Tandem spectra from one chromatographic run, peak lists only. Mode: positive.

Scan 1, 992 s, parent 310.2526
	95.081/50
	147.084/55
	150.015/53
	232.221/41
	277.214/44
	284.295/100
	285.294/37
	299.745/65
	310.249/46

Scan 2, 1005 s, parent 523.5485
	123.093/53
	148.119/63
	173.081/61
	177.132/63
	179.074/53
	184.892/54
	189.022/54
	294.695/66
	296.303/56
	350.230/54
	350.964/54
	371.367/76
	393.305/54
	416.433/54
	417.823/64
	419.297/59
	425.137/59
	445.255/71
	454.079/61
	456.302/56
	465.284/100
	479.851/87
	480.784/84
	489.794/57
	501.829/73
	507.413/70
	520.316/91
	521.283/59

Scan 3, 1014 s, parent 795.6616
	160.102/72
	192.141/80
	216.932/82
	226.948/69
	227.127/91
	369.892/80
	446.915/89
	524.827/69
	531.416/61
	546.281/93
	590.692/70
	608.877/67
	663.857/91
	678.434/67
	791.542/100
	792.528/54
	793.705/67
	795.663/93

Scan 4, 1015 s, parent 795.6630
	226.952/100
	329.235/67
	344.991/62
	355.190/68
	439.128/67
	496.418/60
	526.832/70
	537.017/60
	617.016/63
	625.822/87
	639.211/67
	663.853/63
	723.618/63
	773.759/77
	792.337/62
	793.507/60
	793.607/47

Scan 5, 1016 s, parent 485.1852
	111.116/56
	131.157/66
	133.083/74
	176.098/64
	184.884/65
	240.809/55
	275.110/61
	284.095/52
	299.060/55
	319.679/57
	340.085/65
	357.162/58
	366.044/60
	367.775/74
	368.222/57
	402.691/68
	405.320/58
	436.106/56
	441.241/56
	445.780/55
	450.132/56
	451.146/69
	465.409/68
	481.779/68
	482.303/100
	482.315/70
	482.441/78
	482.788/64

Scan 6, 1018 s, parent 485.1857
	173.079/58
	177.114/63
	236.761/48
	239.205/47
	261.128/67
	274.266/54
	313.270/100
	331.083/48
	336.268/51
	345.805/48
	351.307/54
	357.354/53
	360.177/52
	363.854/48
	388.038/49
	392.406/52
	396.965/53
	402.424/49
	424.095/67
	425.350/57
	436.837/49
	437.428/49
	439.061/52
	442.215/66
	458.245/55
	482.319/55
	482.805/71
	483.391/54

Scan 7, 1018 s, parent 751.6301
	210.999/79
	264.936/64
	358.144/64
	395.273/64
	418.307/66
	424.243/64
	430.905/64
	453.346/64
	455.314/73
	487.102/70
	552.738/100
	606.551/66
	616.735/64
	621.459/66
	664.299/73
	687.442/77
	692.895/71
	697.676/70
	733.411/62
	733.993/66

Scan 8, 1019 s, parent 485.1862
	248.758/51
	277.028/36
	288.185/43
	337.126/41
	348.969/34
	352.898/33
	357.353/70
	364.173/33
	383.188/41
	390.213/38
	400.469/45
	409.183/33
	420.141/38
	427.150/41
	429.233/34
	450.739/46
	464.254/36
	464.769/43
	464.936/33
	468.518/43
	469.552/37
	475.735/46
	481.910/40
	482.291/100
	482.796/34
	483.082/46
	483.317/46
	483.445/37

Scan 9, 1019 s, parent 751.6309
	128.953/72
	191.975/66
	235.193/77
	280.904/67
	324.834/72
	336.118/63
	351.195/70
	412.960/100
	462.707/64
	573.393/70
	607.036/64
	635.945/59
	651.842/64
	663.925/55
	669.325/61
	670.737/55
	685.549/73
	686.134/53
	700.875/75
	707.731/64
	716.744/69
	735.465/63
	735.557/56
	749.509/41

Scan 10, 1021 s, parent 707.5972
	111.120/39
	128.953/37
	148.985/36
	158.958/41
	217.202/46
	226.954/100
	275.126/34
	297.252/39
	302.162/28
	355.276/33
	361.277/33
	383.286/36
	390.060/36
	413.255/35
	528.057/42
	565.476/49
	606.120/34
	649.964/45
	665.367/41
	667.411/33
	677.812/37
	692.539/39
	704.399/36
	704.611/55
	705.448/36
	705.641/36
	705.816/36

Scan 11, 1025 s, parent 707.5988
	226.950/100
	242.201/42
	265.955/93
	281.047/44
	291.887/48
	321.332/46
	353.288/43
	365.298/46
	372.823/49
	377.240/45
	437.191/46
	440.940/42
	461.797/43
	465.091/45
	506.405/43
	520.026/47
	527.870/52
	528.483/48
	550.653/42
	562.797/44
	598.930/50
	616.859/47
	638.835/43
	664.557/65
	671.398/43
	703.719/48
	704.473/69
	705.462/48

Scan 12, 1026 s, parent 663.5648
	158.961/39
	177.122/44
	188.139/46
	213.123/50
	217.105/48
	226.945/59
	250.925/37
	290.253/41
	322.671/40
	338.962/39
	361.780/38
	362.023/43
	371.152/39
	401.900/42
	405.864/40
	439.205/40
	495.264/100
	521.452/85
	522.464/49
	549.047/38
	568.713/40
	573.321/43
	607.388/83
	616.556/41
	647.135/38
	661.430/50
	661.463/43
	661.952/39

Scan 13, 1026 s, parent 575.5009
	173.082/100
	219.950/43
	226.944/52
	248.143/48
	345.856/43
	385.185/47
	405.864/52
	406.422/44
	439.908/40
	508.786/45
	509.208/57
	528.839/41
	573.416/29

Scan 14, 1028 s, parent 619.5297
	173.082/78
	203.081/62
	240.926/100
	253.209/69
	307.188/67
	322.267/60
	326.234/60
	402.823/62
	464.782/78
	495.651/100
	553.425/66
	554.264/71
	559.105/62
	563.244/71
	563.537/66
	599.450/66
	617.420/100

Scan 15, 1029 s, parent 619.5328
	172.107/72
	215.063/88
	226.944/64
	237.169/81
	250.207/76
	263.177/71
	283.873/60
	311.287/66
	313.073/66
	326.867/100
	337.111/66
	353.845/62
	393.218/84
	394.257/72
	401.653/69
	421.366/78
	440.915/66
	459.217/71
	470.269/78
	552.139/62
	555.450/66
	580.012/98
	583.464/64
	602.573/69
	606.458/90
	607.821/64
	609.495/66
	617.593/84

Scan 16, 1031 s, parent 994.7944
	201.120/51
	227.179/100
	228.182/38
	229.121/35
	281.222/40
	289.111/38
	310.203/62
	313.126/37
	328.186/63
	342.201/58
	344.145/38
	395.255/43
	401.960/36
	421.230/38
	423.279/47
	441.270/77
	442.306/69
	455.289/37
	455.317/74
	518.349/35
	525.302/41
	527.334/35
	536.361/50
	538.318/35
	554.360/62
	565.466/36
	685.441/81
	881.581/39

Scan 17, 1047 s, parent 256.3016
	114.058/82
	123.142/100
	129.963/79
	173.079/74
	195.908/93
	213.141/75
	213.926/98
	219.198/79

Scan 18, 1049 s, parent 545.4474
	125.131/84
	172.951/75
	173.014/84
	186.120/93
	249.141/82
	285.139/73
	343.135/85
	377.135/71
	406.952/65
	407.973/67
	485.031/100
	486.980/71
	499.372/80
	530.347/73
	543.369/64
	543.430/73

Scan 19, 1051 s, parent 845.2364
	143.063/60
	237.222/62
	244.981/65
	283.026/66
	309.993/58
	359.144/74
	465.367/66
	500.855/58
	531.430/86
	537.946/58
	543.027/71
	555.269/63
	556.272/62
	557.292/100
	561.104/68
	564.466/91
	600.090/71
	693.332/62
	718.788/60
	730.484/65
	780.163/63
	784.098/71
	801.182/58
	824.107/62
	826.812/65
	834.515/85
	839.611/66
	841.400/75

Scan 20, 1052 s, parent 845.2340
	158.062/50
	158.964/79
	173.077/41
	226.948/100
	255.152/40
	265.971/46
	303.153/48
	304.249/49
	322.207/56
	364.896/41
	412.431/42
	430.906/42
	467.215/39
	504.402/51
	537.909/41
	563.454/43
	566.880/71
	579.295/44
	604.496/44
	664.322/39
	665.333/47
	716.762/41
	719.471/45
	745.927/50
	765.149/41
	800.568/57
	841.538/43
	842.717/41

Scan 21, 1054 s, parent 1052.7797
	123.120/81
	149.039/54
	183.064/67
	202.079/60
	221.230/64
	226.945/99
	265.968/59
	336.918/56
	373.127/53
	410.755/51
	507.356/54
	507.777/53
	519.958/54
	553.324/57
	563.465/57
	568.444/59
	710.433/99
	711.444/83
	729.419/89
	809.585/64
	914.012/59
	954.637/56
	971.439/54
	972.860/56
	1034.590/63
	1035.606/63
	1049.586/89
	1050.665/100

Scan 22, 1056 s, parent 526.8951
	109.105/48
	170.945/42
	177.114/61
	178.093/61
	186.033/44
	215.101/48
	239.770/57
	254.726/43
	274.256/48
	283.274/51
	311.263/40
	382.111/42
	391.272/43
	419.245/51
	461.293/51
	478.053/40
	480.214/48
	489.804/53
	490.302/51
	507.231/47
	508.410/44
	512.525/54
	515.765/52
	522.307/53
	523.462/56
	524.393/40
	524.475/61
	525.296/100

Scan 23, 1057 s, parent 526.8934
	175.086/49
	245.193/34
	256.971/41
	265.965/33
	309.181/45
	365.718/41
	371.744/39
	373.865/40
	375.306/33
	391.276/41
	392.265/33
	409.244/37
	427.295/57
	429.288/39
	431.233/40
	465.358/34
	481.274/47
	489.306/41
	489.813/37
	503.267/42
	523.476/85
	523.554/37
	523.778/41
	523.837/34
	524.282/35
	524.476/100
	524.812/40
	525.281/49

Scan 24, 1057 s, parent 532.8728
	55.980/36
	102.053/40
	114.062/36
	119.086/38
	210.055/36
	213.092/54
	216.145/51
	238.118/40
	276.125/43
	292.146/32
	294.054/40
	296.232/33
	297.119/45
	312.124/40
	359.416/37
	381.135/33
	383.123/32
	388.110/34
	399.217/33
	425.212/100
	455.209/46
	484.217/32
	485.221/32
	497.307/33
	502.785/43
	513.444/33
	522.212/35
	531.295/64

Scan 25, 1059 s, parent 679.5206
	146.118/26
	153.139/22
	173.087/22
	217.105/21
	265.167/26
	269.093/27
	283.280/23
	402.240/25
	455.272/22
	475.323/26
	477.253/26
	502.467/21
	512.600/25
	515.836/25
	515.908/28
	526.787/26
	533.289/28
	560.288/31
	596.419/23
	623.803/22
	631.657/23
	641.010/30
	647.719/24
	663.423/23
	675.505/25
	677.437/100
	677.527/21
	677.672/27

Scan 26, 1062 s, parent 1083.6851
	242.771/5
	261.131/7
	331.954/6
	334.719/5
	371.356/6
	442.078/7
	478.871/5
	481.265/5
	532.274/8
	547.445/5
	553.256/100
	554.263/41
	555.266/14
	557.092/5
	557.446/6
	575.259/5
	685.414/6
	691.247/5
	696.085/6
	715.430/5
	729.160/6
	842.773/6
	880.197/5
	880.971/5
	925.583/5
	1038.912/5
	1075.606/4
	1082.120/6

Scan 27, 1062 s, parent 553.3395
	76.105/43
	173.076/100
	175.146/39
	217.108/42
	226.953/37
	241.016/39
	242.849/42
	284.226/37
	285.241/64
	299.261/66
	311.003/39
	370.241/45
	371.360/49
	398.923/37
	405.177/41
	419.173/59
	458.864/39
	484.269/53
	488.170/37
	501.206/46
	535.497/42
	548.124/42
	549.300/41
	550.638/52
	550.845/42
	551.280/38
	551.509/38
	551.626/83

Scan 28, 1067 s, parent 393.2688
	172.797/66
	183.064/67
	193.124/71
	203.138/62
	228.861/50
	264.186/57
	305.232/46
	347.183/47
	354.276/51
	356.268/47
	363.691/62
	373.353/59
	375.170/46
	386.006/47
	391.181/51
	391.280/100

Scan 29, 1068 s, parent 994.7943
	112.077/23
	199.180/20
	213.159/29
	228.175/18
	229.123/20
	261.135/22
	270.981/18
	313.243/19
	314.223/21
	328.180/34
	338.225/33
	342.195/19
	356.244/20
	362.933/29
	394.700/20
	395.274/23
	395.310/19
	441.275/100
	442.264/21
	455.305/38
	469.327/27
	476.344/18
	554.372/38
	563.467/32
	671.426/35
	773.799/19
	848.880/23
	885.223/19

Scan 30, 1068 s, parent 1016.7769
	196.184/49
	250.031/48
	322.207/60
	328.186/51
	362.926/100
	424.174/44
	479.355/52
	585.505/60
	601.158/47
	678.497/46
	682.474/51
	685.414/37
	728.494/49
	742.880/48
	769.371/46
	786.448/31
	790.447/59
	801.480/48
	814.815/69
	917.573/38
	943.146/47
	945.665/43
	954.618/46
	969.307/53
	1001.139/49
	1012.667/41
	1013.784/44
	1016.775/60

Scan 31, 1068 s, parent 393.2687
	165.112/58
	167.038/62
	222.980/47
	256.830/87
	281.819/53
	292.265/34
	293.262/81
	299.267/34
	347.250/70
	374.158/57
	379.276/52
	391.215/100
	391.319/47

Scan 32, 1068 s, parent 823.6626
	210.188/82
	217.108/64
	265.965/91
	267.134/67
	312.996/78
	401.931/56
	444.051/75
	457.313/67
	471.120/75
	479.764/93
	483.372/69
	493.095/85
	497.271/64
	535.852/98
	543.838/65
	628.325/67
	641.600/64
	645.300/65
	685.420/71
	686.921/65
	737.860/65
	752.506/65
	771.216/100
	819.827/73
	820.567/62

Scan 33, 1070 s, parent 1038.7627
	173.088/77
	201.123/91
	226.881/71
	230.193/98
	239.095/68
	245.183/70
	265.965/68
	307.182/79
	309.020/77
	346.790/86
	352.213/100
	395.939/84
	396.236/87
	413.280/71
	471.159/98
	483.319/68
	495.841/68
	538.066/68
	543.309/73
	693.415/86
	709.491/77
	710.450/91
	736.449/82
	807.469/73
	881.503/82
	1016.627/86
	1020.593/95
	1035.618/79

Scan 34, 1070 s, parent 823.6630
	184.076/64
	200.957/49
	217.101/70
	226.943/100
	233.083/48
	243.941/54
	250.110/45
	269.116/46
	291.214/69
	315.165/52
	318.996/48
	348.133/42
	366.917/44
	378.842/44
	391.233/67
	431.319/51
	455.298/44
	480.859/50
	486.927/60
	549.856/52
	599.349/55
	675.804/44
	712.968/44
	727.715/50
	779.084/49
	781.592/42
	800.387/51
	823.667/70

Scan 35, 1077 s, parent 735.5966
	198.954/61
	226.951/68
	232.904/51
	265.968/61
	270.990/65
	294.945/56
	311.207/59
	423.190/52
	437.891/61
	444.177/68
	455.312/100
	467.273/81
	534.158/61
	534.278/77
	539.567/53
	555.282/69
	563.439/56
	563.472/67
	565.487/52
	695.864/53
	696.468/56
	715.494/52
	719.469/61
	732.412/53
	732.578/55
	733.412/56
	733.471/85
	733.897/59

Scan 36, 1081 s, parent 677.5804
	77.951/71
	77.997/57
	135.074/53
	158.966/57
	163.113/66
	172.964/61
	217.107/64
	241.096/56
	265.970/74
	269.125/69
	272.939/53
	293.145/76
	299.256/53
	327.123/50
	351.218/63
	376.211/56
	392.224/61
	405.275/53
	479.314/64
	496.081/64
	533.455/63
	553.781/61
	583.809/56
	631.646/59
	658.653/54
	674.422/53
	675.476/100
	677.573/57

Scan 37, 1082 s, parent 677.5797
	202.166/72
	216.981/89
	226.947/75
	243.102/68
	247.053/71
	255.762/100
	274.147/63
	279.148/60
	301.194/89
	305.200/71
	325.174/65
	338.146/66
	358.875/68
	371.866/71
	404.722/71
	406.955/62
	432.166/62
	503.824/65
	531.804/78
	533.793/66
	606.389/69
	616.304/74
	657.622/68
	658.653/69
	659.470/69
	663.653/62
	674.913/68
	675.480/60

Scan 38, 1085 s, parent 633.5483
	129.995/65
	158.961/57
	164.925/64
	226.953/65
	239.119/54
	254.142/90
	268.743/88
	273.696/59
	376.305/74
	380.928/72
	421.346/62
	430.914/52
	461.014/52
	493.419/88
	494.421/67
	494.465/57
	495.438/100
	504.356/80
	509.235/59
	551.251/57
	563.458/91
	564.488/52
	569.151/54
	602.358/54
	613.404/59
	619.580/72
	630.597/62
	631.399/58

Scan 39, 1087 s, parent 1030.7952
	159.956/78
	179.066/68
	217.111/78
	226.947/100
	228.175/65
	245.187/62
	289.105/71
	311.948/61
	321.236/62
	339.227/67
	370.320/67
	377.321/58
	420.877/72
	441.259/58
	456.326/68
	486.920/62
	563.477/60
	615.570/61
	847.628/62
	871.128/72
	928.856/69
	987.384/68
	1011.614/61
	1017.641/57
	1026.499/72
	1027.647/61
	1028.522/58
	1028.995/58

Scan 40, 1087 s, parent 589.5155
	112.998/59
	161.104/48
	173.077/95
	175.078/53
	185.087/47
	188.102/91
	236.132/49
	310.309/60
	465.925/48
	476.900/47
	504.335/49
	515.660/59
	521.398/60
	523.408/56
	532.476/56
	555.367/76
	587.396/61
	587.441/51
	587.508/37
	587.549/100
	589.516/64

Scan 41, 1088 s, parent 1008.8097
	132.102/38
	171.145/39
	185.174/44
	213.158/80
	229.120/82
	283.221/38
	312.224/46
	325.178/43
	328.188/100
	329.191/56
	338.232/62
	360.213/83
	395.777/40
	427.256/76
	437.300/74
	438.310/56
	443.334/39
	455.310/43
	459.277/45
	513.347/37
	527.386/37
	574.381/46
	575.374/38
	626.416/38
	671.430/51
	697.430/44
	911.589/42
	990.655/38

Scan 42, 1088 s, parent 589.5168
	107.967/35
	132.118/30
	165.094/41
	173.077/74
	184.897/35
	189.121/29
	197.116/33
	197.978/32
	206.114/32
	211.043/28
	217.102/37
	251.096/28
	259.134/40
	350.894/28
	428.423/33
	507.867/36
	511.340/33
	519.550/30
	526.445/34
	530.416/31
	534.328/32
	545.784/32
	567.766/38
	571.528/29
	575.555/38
	586.608/29
	587.433/32
	587.547/100

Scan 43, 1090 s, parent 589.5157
	134.083/68
	144.843/77
	162.935/63
	171.981/77
	173.082/74
	183.102/77
	212.134/66
	217.098/100
	223.030/64
	252.877/63
	279.764/77
	291.227/89
	336.333/66
	339.255/81
	376.308/61
	407.955/66
	410.746/87
	426.253/66
	441.211/66
	441.328/66
	446.410/64
	455.331/73
	485.661/64
	547.337/68
	555.346/76
	586.515/84
	587.498/69
	587.548/95

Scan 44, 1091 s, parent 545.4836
	79.085/45
	103.075/46
	116.084/41
	133.092/49
	155.962/36
	182.913/53
	198.979/44
	214.057/49
	217.105/39
	219.139/38
	232.973/49
	262.880/65
	265.964/46
	271.967/44
	277.137/38
	283.284/49
	286.940/36
	302.911/53
	337.130/38
	399.203/100
	407.968/43
	438.111/38
	457.334/36
	480.832/38
	504.660/43
	521.724/39
	526.458/37
	539.396/38

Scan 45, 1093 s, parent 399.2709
	87.999/82
	115.992/70
	123.126/100
	135.118/71
	137.080/73
	165.166/79
	199.074/79
	210.097/48
	211.077/98
	212.819/82
	239.043/62
	293.075/79
	299.161/80
	325.215/77
	330.653/66
	352.660/71
	361.302/89
	374.997/64
	397.021/89
	397.277/77
	397.308/96

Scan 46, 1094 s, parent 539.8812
	132.104/55
	173.077/52
	199.175/51
	278.122/51
	281.317/53
	283.250/52
	295.108/51
	300.097/53
	327.281/55
	330.148/55
	336.928/54
	339.175/60
	356.117/72
	362.724/53
	381.717/68
	384.101/61
	384.225/61
	386.104/71
	427.185/81
	464.284/65
	468.255/52
	483.205/100
	485.754/62
	524.482/61
	527.284/69
	531.791/53
	538.269/54
	538.314/56

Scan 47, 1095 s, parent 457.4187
	193.196/64
	203.027/47
	344.200/50
	409.747/52
	437.350/51
	438.423/47
	439.370/61
	455.306/100

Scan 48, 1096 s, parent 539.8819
	102.049/44
	177.115/51
	183.158/42
	215.145/45
	226.051/49
	307.063/49
	307.109/49
	314.124/42
	330.128/44
	340.118/41
	351.181/43
	356.110/100
	367.164/44
	373.211/50
	381.729/51
	384.105/57
	399.213/53
	425.215/86
	427.209/47
	453.195/43
	466.160/50
	469.206/53
	483.205/65
	507.243/43
	509.190/41
	511.200/70
	536.220/41
	538.288/43

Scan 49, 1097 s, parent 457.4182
	101.064/73
	123.124/97
	137.129/58
	141.126/77
	203.132/80
	243.205/60
	286.202/68
	300.186/82
	350.901/68
	411.812/62
	439.377/68
	446.074/73
	455.267/100
	455.347/68

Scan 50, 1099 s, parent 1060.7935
	197.085/16
	253.257/16
	397.325/15
	401.211/15
	412.980/23
	476.269/15
	554.367/17
	595.267/15
	629.257/21
	684.477/14
	687.483/18
	707.392/20
	729.408/16
	730.368/16
	793.564/16
	898.922/16
	968.691/17
	1044.662/81
	1045.659/100
	1046.649/15
	1048.611/32
	1048.656/28
	1049.616/32
	1052.632/23
	1054.298/16
	1056.657/18
	1057.564/17
	1057.659/20

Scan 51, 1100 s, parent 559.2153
	173.074/54
	224.227/74
	244.747/64
	267.160/67
	287.925/51
	290.206/71
	297.081/88
	297.235/51
	359.279/55
	365.268/67
	368.791/71
	371.091/56
	374.094/65
	381.274/64
	406.242/56
	431.116/64
	446.970/60
	475.080/51
	479.154/53
	512.289/65
	542.406/58
	554.489/62
	556.294/53
	556.428/73
	557.018/77
	557.336/100
	557.425/74
	557.549/60

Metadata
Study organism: Microbial and fungal isolates from lichen
Instrument: maXis
Material: agar culture extract
Project: Lichen isolates
Repository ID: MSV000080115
